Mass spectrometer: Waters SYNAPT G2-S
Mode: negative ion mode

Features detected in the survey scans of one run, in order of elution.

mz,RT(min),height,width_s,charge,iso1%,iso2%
184.863,9.93,2.1e2,52,-,-,-
101.934,9.99,1.1e3,188,-,-,-
312.833,9.99,6.8e2,68,-,-,-
374.808,9.99,6.2e2,72,-,-,-
494.815,9.99,5.7e2,45,-,-,-
782.734,9.99,5.6e2,48,-,-,-
129.976,9.99,5.4e2,121,-,-,-
170.943,9.99,4.7e2,216,-,-,-
814.765,9.99,4.2e2,23,-,-,-
594.746,9.99,4.1e2,65,-,-,-
198.864,9.99,3.7e2,51,-,-,-
690.817,9.99,3.6e2,117,-,-,-
746.689,9.99,3.2e2,80,-,-,-
606.861,9.99,2.7e2,104,-,-,-
263.959,9.99,2.4e2,33,-,-,-
772.783,10.05,7.9e2,53,1,34,-
201.858,10.05,5.7e2,69,-,-,-
510.789,10.05,4.9e2,32,-,-,-
630.788,10.05,4.6e2,23,-,-,-
656.875,10.05,4.2e2,76,-,-,-
820.692,10.05,3.6e2,56,-,-,-
390.779,10.05,3.5e2,52,-,-,-
254.807,10.05,2.3e2,28,-,-,-
720.686,10.05,2.0e2,28,-,-,-
244.974,10.13,5.4e2,28,-,-,-
312.167,10.13,1.9e2,48,-,-,-
184.915,10.18,5.8e2,56,-,-,-
280.896,10.18,5.1e2,136,-,-,-
484.783,10.18,2.5e2,48,-,-,-
296.887,10.18,1.3e2,23,-,-,-
788.740,10.26,6.6e2,40,-,-,-
500.823,10.26,3.3e2,20,-,-,-
816.761,10.26,2.9e2,76,-,-,-
213.036,10.26,2.3e2,49,-,-,-
732.715,10.26,2.3e2,64,-,-,-
240.927,10.32,4.9e2,245,-,-,-
328.806,10.32,4.1e2,112,-,-,-
374.816,10.32,3.7e2,80,-,-,-
322.794,10.32,2.6e2,48,-,-,-
574.764,10.32,2.4e2,43,-,-,-
222.871,10.32,1.9e2,65,-,-,-
754.728,10.32,1.2e2,31,-,-,-
369.169,10.40,8.0e2,28,-,-,-
836.662,10.40,4.4e2,109,-,-,-
236.959,10.40,3.5e2,121,-,-,-
544.819,10.40,3.1e2,108,-,-,-
654.782,10.40,2.8e2,36,-,-,-
401.906,10.40,2.7e2,45,-,-,-
492.805,10.40,2.2e2,25,-,-,-
406.843,10.40,2.0e2,61,-,-,-
841.772,10.40,2.0e2,32,-,-,-
790.670,10.40,1.5e2,20,-,-,-
348.886,10.46,1.2e3,40,-,-,-
333.132,10.46,1.0e3,31,-,-,-
212.910,10.46,9.0e2,71,-,-,-
720.756,10.46,5.4e2,44,-,-,-
104.954,10.46,5.0e2,165,-,-,-
516.802,10.46,4.5e2,20,-,-,-
476.831,10.46,3.5e2,144,-,-,-
364.857,10.46,3.3e2,69,-,-,-
303.196,10.46,2.4e2,53,-,-,-
820.708,10.46,2.4e2,36,-,-,-
553.849,10.46,2.0e2,28,-,-,-
128.928,10.52,1.0e3,97,-,-,-
102.932,10.52,5.7e2,91,-,-,-
141.924,10.52,5.1e2,68,-,-,-
237.943,10.52,4.8e2,53,-,-,-
317.948,10.52,4.5e2,85,-,-,-
142.928,10.52,3.2e2,128,-,-,-
239.067,10.52,2.8e2,61,-,-,-
338.857,10.52,2.5e2,44,-,-,-
642.758,10.52,2.3e2,44,-,-,-
365.136,10.59,8.2e2,48,-,-,-
814.679,10.59,4.1e2,68,-,-,-
183.012,10.59,3.4e2,64,-,-,-
151.012,10.59,3.2e2,20,-,-,-
630.775,10.59,2.6e2,40,-,-,-
348.816,10.59,2.2e2,32,-,-,-
149.994,10.59,1.9e2,33,-,-,-
224.997,10.59,1.5e2,20,-,-,-
308.914,10.65,4.7e2,129,-,-,-
637.817,10.65,3.1e2,33,-,-,-
165.041,10.65,2.9e2,28,-,-,-
350.888,10.65,2.7e2,68,-,-,-
794.681,10.65,2.0e2,53,-,-,-
776.777,10.65,2.0e2,68,-,-,-
840.690,10.65,1.8e2,31,-,-,-
501.842,10.65,1.7e2,41,-,-,-
409.306,10.73,1.3e3,13,-,-,-
185.005,10.73,2.1e2,43,-,-,-
638.810,10.79,4.4e2,21,-,-,-
690.823,10.79,3.6e2,40,-,-,-
294.183,10.79,2.8e2,31,-,-,-
800.704,10.79,2.0e2,21,-,-,-
678.790,10.87,5.9e2,93,-,-,-
832.737,10.87,3.2e2,168,-,-,-
798.792,10.87,2.1e2,56,-,-,-
129.929,10.87,1.5e2,25,-,-,-
616.750,10.87,1.4e2,36,-,-,-
554.844,10.92,4.1e2,28,-,-,-
196.023,10.92,3.9e2,88,-,-,-
730.797,10.92,3.2e2,23,-,-,-
830.654,10.92,2.4e2,48,-,-,-
782.721,10.92,2.3e2,49,-,-,-
309.150,10.92,2.1e2,36,-,-,-
834.750,10.92,1.4e2,23,-,-,-
636.804,10.98,1.4e3,56,-,-,-
720.764,10.98,9.2e2,84,-,-,-
622.834,10.98,3.9e2,89,-,-,-
689.823,10.98,3.8e2,28,-,-,-
333.920,10.98,3.6e2,31,-,-,-
644.755,10.98,2.5e2,23,-,-,-
233.152,10.98,2.4e2,76,-,-,-
114.990,10.98,2.2e2,72,-,-,-
822.690,10.98,2.2e2,16,-,-,-
751.734,10.98,1.9e2,33,-,-,-
333.924,11.06,5.6e2,25,-,-,-
766.754,11.06,2.2e2,25,-,-,-
526.846,11.12,6.9e2,104,-,-,-
610.805,11.12,6.5e2,121,-,-,-
432.843,11.12,5.1e2,92,-,-,-
600.767,11.12,4.1e2,69,-,-,-
802.715,11.12,2.3e2,33,-,-,-
714.730,11.12,2.2e2,33,-,-,-
843.687,11.12,1.7e2,41,-,-,-
516.803,11.20,5.1e2,49,-,-,-
558.792,11.20,4.2e2,56,-,-,-
664.813,11.20,1.9e2,36,-,-,-
326.185,11.20,1.7e2,48,-,-,-
722.760,11.26,4.7e2,36,-,-,-
179.054,11.26,2.8e2,91,-,-,-
296.869,11.26,2.7e2,140,-,-,-
341.190,11.26,2.7e2,49,-,-,-
250.142,11.26,2.3e2,36,-,-,-
428.954,11.26,1.5e2,20,-,-,-
774.776,11.33,5.1e2,120,-,-,-
668.746,11.33,3.9e2,53,-,-,-
826.786,11.33,2.9e2,81,-,-,-
181.991,11.33,2.7e2,76,-,-,-
265.936,11.33,2.2e2,64,-,-,-
848.752,11.33,1.8e2,76,-,-,-
842.750,11.33,1.8e2,48,-,-,-
700.705,11.33,1.6e2,35,-,-,-
518.804,11.33,1.3e2,28,-,-,-
789.758,11.39,4.1e2,20,-,-,-
403.218,11.39,3.6e2,44,-,-,-
773.777,11.39,3.2e2,68,-,-,-
173.082,11.39,1.4e2,35,-,-,-
137.892,11.39,1.4e2,40,-,-,-
831.733,11.39,1.3e2,36,-,-,-
338.863,11.45,3.5e2,96,-,-,-
485.864,11.45,3.3e2,84,-,-,-
196.025,11.45,2.8e2,53,-,-,-
299.156,11.45,2.4e2,40,-,-,-
737.741,11.45,2.2e2,40,-,-,-
770.766,11.45,1.4e2,20,-,-,-
146.923,11.53,1.6e2,48,-,-,-
390.873,11.59,6.5e2,31,-,-,-
342.871,11.59,2.4e2,28,-,-,-
714.741,11.59,2.2e2,25,-,-,-
554.850,11.66,4.8e2,61,-,-,-
696.767,11.66,3.5e2,40,-,-,-
705.803,11.66,3.2e2,36,-,-,-
212.001,11.66,3.1e2,28,-,-,-
778.712,11.66,2.0e2,31,-,-,-
847.709,11.66,1.9e2,28,-,-,-
842.682,11.66,1.8e2,31,-,-,-
849.720,11.66,1.7e2,36,-,-,-
265.948,11.66,1.5e2,51,-,-,-
197.991,11.72,2.2e2,87,-,-,-
836.677,11.80,3.7e2,44,-,-,-
167.033,11.80,2.7e2,44,-,-,-
386.931,11.80,2.6e2,53,-,-,-
448.813,11.80,2.2e2,104,-,-,-
489.269,11.86,9.4e2,25,-,-,-
626.777,11.86,5.9e2,104,-,-,-
773.776,11.86,4.3e2,23,-,-,-
402.905,11.86,4.0e2,84,-,-,-
518.813,11.86,2.6e2,36,-,-,-
832.778,11.86,2.5e2,59,-,-,-
724.856,11.86,1.8e2,61,-,-,-
381.226,11.92,1.0e3,44,1,29,-
764.747,11.92,4.7e2,165,-,-,-
274.883,11.92,3.4e2,64,-,-,-
213.036,11.92,3.2e2,81,-,-,-
805.737,11.92,2.7e2,44,-,-,-
796.703,11.92,2.3e2,36,-,-,-
233.970,11.92,2.1e2,100,-,-,-
492.802,11.92,1.3e2,23,-,-,-
830.736,11.99,5.2e2,99,-,-,-
250.143,11.99,4.4e2,28,-,-,-
383.184,11.99,4.2e2,53,-,-,-
333.935,11.99,4.0e2,31,-,-,-
728.710,11.99,3.7e2,61,-,-,-
271.061,11.99,3.5e2,41,-,-,-
142.996,11.99,3.1e2,105,-,-,-
600.763,11.99,3.1e2,36,-,-,-
578.857,11.99,2.8e2,31,-,-,-
341.000,11.99,1.9e2,92,-,-,-
804.698,11.99,1.3e2,41,-,-,-
542.817,12.05,6.0e2,44,-,-,-
678.788,12.05,5.1e2,40,-,-,-
808.811,12.05,4.6e2,28,-,-,-
121.029,12.05,4.0e2,112,-,-,-
726.709,12.05,3.9e2,69,-,-,-
832.772,12.05,2.4e2,49,-,-,-
849.745,12.05,1.8e2,53,-,-,-
283.107,12.05,1.7e2,40,-,-,-
544.815,12.13,4.7e2,53,-,-,-
406.846,12.13,4.6e2,16,-,-,-
622.830,12.13,4.4e2,48,-,-,-
470.884,12.13,3.4e2,36,-,-,-
220.953,12.13,2.7e2,144,-,-,-
569.823,12.13,2.7e2,33,-,-,-
408.845,12.13,2.2e2,71,-,-,-
118.927,12.13,1.8e2,33,-,-,-
201.858,12.13,1.7e2,48,-,-,-
770.689,12.19,2.3e2,25,-,-,-
794.766,12.19,1.7e2,68,-,-,-
738.727,12.27,2.9e2,44,-,-,-
656.868,12.27,2.4e2,76,-,-,-
754.710,12.27,2.1e2,59,-,-,-
394.884,12.27,1.5e2,20,-,-,-
364.858,12.32,4.2e2,48,-,-,-
360.970,12.32,3.9e2,112,-,-,-
179.055,12.32,3.3e2,40,-,-,-
376.899,12.32,3.0e2,220,-,-,-
809.735,12.32,2.8e2,48,-,-,-
224.998,12.32,2.8e2,88,-,-,-
376.942,12.32,2.3e2,48,-,-,-
602.768,12.32,2.2e2,40,-,-,-
637.810,12.38,3.1e2,115,-,-,-
848.742,12.38,2.4e2,44,-,-,-
244.975,12.38,2.0e2,48,-,-,-
444.928,12.38,2.0e2,53,-,-,-
834.735,12.38,1.7e2,20,-,-,-
389.156,12.46,5.6e2,35,-,-,-
294.179,12.46,2.9e2,152,-,-,-
658.723,12.46,2.5e2,68,-,-,-
847.706,12.46,2.2e2,64,-,-,-
584.801,12.52,4.1e2,16,-,-,-
796.694,12.52,3.3e2,96,-,-,-
596.827,12.52,2.8e2,64,-,-,-
822.688,12.52,2.4e2,40,-,-,-
710.736,12.60,5.7e2,40,-,-,-
434.847,12.60,3.6e2,96,-,-,-
338.861,12.60,3.4e2,31,-,-,-
768.691,12.60,2.6e2,31,-,-,-
311.197,12.60,2.5e2,71,-,-,-
810.670,12.60,2.4e2,35,-,-,-
353.199,12.60,2.3e2,36,-,-,-
823.743,12.60,2.2e2,56,-,-,-
356.154,12.60,2.0e2,69,-,-,-
187.097,12.65,3.1e2,81,-,-,-
172.939,12.65,2.2e2,28,-,-,-
366.862,12.65,2.1e2,48,-,-,-
510.868,12.65,2.1e2,28,-,-,-
326.901,12.65,1.8e2,31,-,-,-
157.011,12.73,8.5e2,84,-,-,-
778.723,12.73,5.3e2,132,-,-,-
292.983,12.73,4.4e2,112,-,-,-
752.711,12.73,4.4e2,92,-,-,-
196.023,12.73,4.0e2,33,-,-,-
621.844,12.73,2.5e2,28,-,-,-
318.948,12.73,2.4e2,100,-,-,-
812.665,12.73,2.1e2,44,-,-,-
195.063,12.73,2.0e2,40,-,-,-
686.729,12.73,2.0e2,33,-,-,-
835.759,12.73,1.9e2,36,-,-,-
138.019,12.79,3.6e2,140,-,-,-
491.349,12.79,3.5e2,68,-,-,-
782.716,12.79,3.2e2,44,-,-,-
263.958,12.79,2.1e2,61,-,-,-
782.758,12.79,1.8e2,25,-,-,-
740.835,12.85,4.9e2,41,-,-,-
570.819,12.85,4.7e2,104,-,-,-
246.037,12.85,3.9e2,89,-,-,-
151.011,12.85,3.8e2,40,-,-,-
209.078,12.85,3.5e2,119,-,-,-
128.035,12.85,3.2e2,44,-,-,-
181.991,12.85,2.9e2,43,-,-,-
839.721,12.85,2.7e2,52,-,-,-
838.722,12.85,2.6e2,33,-,-,-
172.957,12.85,2.3e2,41,-,-,-
144.045,12.85,2.3e2,112,-,-,-
338.864,12.93,3.3e2,28,-,-,-
190.927,12.93,2.2e2,31,-,-,-
791.754,12.93,1.6e2,16,-,-,-
821.717,12.93,1.6e2,36,-,-,-
182.920,12.99,3.8e2,53,-,-,-
377.157,12.99,3.0e2,21,-,-,-
485.878,12.99,2.3e2,68,-,-,-
279.161,13.06,7.8e2,36,-,-,-
254.903,13.06,5.4e2,120,-,-,-
314.165,13.06,4.2e2,33,-,-,-
448.821,13.06,3.1e2,72,-,-,-
340.860,13.06,2.2e2,36,-,-,-
826.707,13.06,2.2e2,25,-,-,-
321.207,13.12,1.3e3,28,1,20,-
516.808,13.12,7.6e2,52,-,-,-
135.895,13.12,6.3e2,37,-,-,-
600.770,13.12,4.7e2,40,-,-,-
560.790,13.12,3.4e2,193,-,-,-
684.732,13.12,2.9e2,43,-,-,-
492.803,13.12,2.8e2,40,-,-,-
349.907,13.12,2.7e2,44,-,-,-
751.027,13.12,1.9e2,28,-,-,-
432.850,13.20,1.4e3,15,-,-,-
196.946,13.20,1.1e3,33,-,-,-
668.753,13.20,8.5e2,65,-,-,-
183.011,13.20,8.4e2,40,-,-,-
128.959,13.20,8.0e2,33,-,-,-
558.792,13.20,6.0e2,15,-,-,-
794.697,13.20,5.7e2,43,-,-,-
395.124,13.20,5.7e2,36,-,-,-
447.135,13.20,5.6e2,25,-,-,-
490.808,13.20,5.6e2,23,-,-,-
324.887,13.20,5.4e2,56,-,-,-
326.184,13.20,5.1e2,28,-,-,-
266.930,13.20,5.0e2,33,-,-,-
406.852,13.20,4.8e2,16,-,-,-
822.699,13.20,4.6e2,20,-,-,-
515.124,13.20,4.2e2,28,-,-,-
583.109,13.20,4.1e2,23,-,-,-
333.934,13.20,3.5e2,40,-,-,-
836.675,13.20,3.4e2,23,-,-,-
810.751,13.20,3.1e2,20,-,-,-
574.767,13.20,2.9e2,76,-,-,-
809.743,13.20,2.6e2,25,-,-,-
353.212,13.20,2.6e2,25,-,-,-
306.916,13.26,1.4e3,68,-,-,-
584.793,13.26,1.3e3,25,-,-,-
102.957,13.26,1.2e3,265,-,-,-
638.807,13.26,1.2e3,28,-,-,-
622.835,13.26,1.1e3,17,-,-,-
694.764,13.26,1.1e3,25,-,-,-
542.821,13.26,1.1e3,36,-,-,-
129.975,13.26,1.0e3,88,-,-,-
594.832,13.26,1.0e3,17,-,-,-
322.889,13.26,9.9e2,168,-,-,-
820.698,13.26,9.6e2,20,-,-,-
778.721,13.26,9.4e2,15,-,-,-
280.905,13.26,9.3e2,117,-,-,-
374.901,13.26,9.2e2,25,-,-,-
654.780,13.26,9.1e2,15,-,-,-
390.874,13.26,8.5e2,84,-,-,-
832.729,13.26,7.3e2,36,-,-,-
351.216,13.26,6.8e2,24,-,-,-
738.737,13.26,6.0e2,56,-,-,-
642.752,13.26,5.2e2,35,-,-,-
780.720,13.26,5.2e2,15,-,-,-
628.776,13.26,5.1e2,28,-,-,-
848.718,13.26,4.4e2,23,-,-,-
599.083,13.26,3.4e2,23,-,-,-
817.725,13.26,3.2e2,23,-,-,-
806.771,13.32,8.3e2,12,-,-,-
696.760,13.32,7.3e2,36,-,-,-
544.816,13.32,6.1e2,25,-,-,-
392.871,13.32,4.7e2,24,-,-,-
848.701,13.32,4.5e2,45,-,-,-
146.922,13.40,1.2e3,25,-,-,-
102.933,13.40,6.7e2,20,-,-,-
180.922,13.40,6.3e2,37,-,-,-
342.869,13.40,3.6e2,24,-,-,-
274.883,13.40,2.4e2,24,-,-,-
136.863,13.46,8.6e2,17,-,-,-
180.899,13.46,5.3e2,20,-,-,-
189.930,13.46,4.3e2,28,-,-,-
336.854,13.46,3.2e2,31,-,-,-
136.909,13.46,2.2e2,20,-,-,-
521.765,13.46,2.0e2,31,-,-,-
118.927,13.54,1.2e3,13,-,-,-
168.989,13.54,1.2e3,23,-,-,-
184.875,13.54,1.1e3,16,-,-,-
114.934,13.54,1.1e3,16,-,-,-
268.866,13.54,1.1e3,13,-,-,-
245.065,13.54,1.1e3,20,-,-,-
149.994,13.54,8.1e2,23,-,-,-
250.838,13.54,5.0e2,25,-,-,-
295.828,13.54,4.1e2,20,-,-,-
186.873,13.54,4.1e2,33,-,-,-
173.871,13.59,1.1e3,15,-,-,-
217.859,13.59,7.1e2,23,-,-,-
247.073,13.59,6.8e2,16,-,-,-
265.825,13.59,6.2e2,23,-,-,-
137.899,13.59,4.8e2,23,-,-,-
215.866,13.59,4.2e2,23,-,-,-
187.880,13.59,3.8e2,23,-,-,-
225.060,13.59,3.4e2,15,-,-,-
323.851,13.67,1.0e3,51,-,-,-
391.838,13.67,6.0e2,36,-,-,-
232.057,13.67,5.4e2,20,-,-,-
339.823,13.67,5.2e2,20,-,-,-
191.934,13.67,4.2e2,44,-,-,-
162.933,13.67,4.0e2,24,-,-,-
489.822,13.67,3.3e2,24,-,-,-
231.869,13.67,2.6e2,39,-,-,-
410.807,13.67,2.3e2,20,-,-,-
291.880,13.73,1.2e3,36,-,-,-
482.805,13.73,9.1e2,24,-,-,-
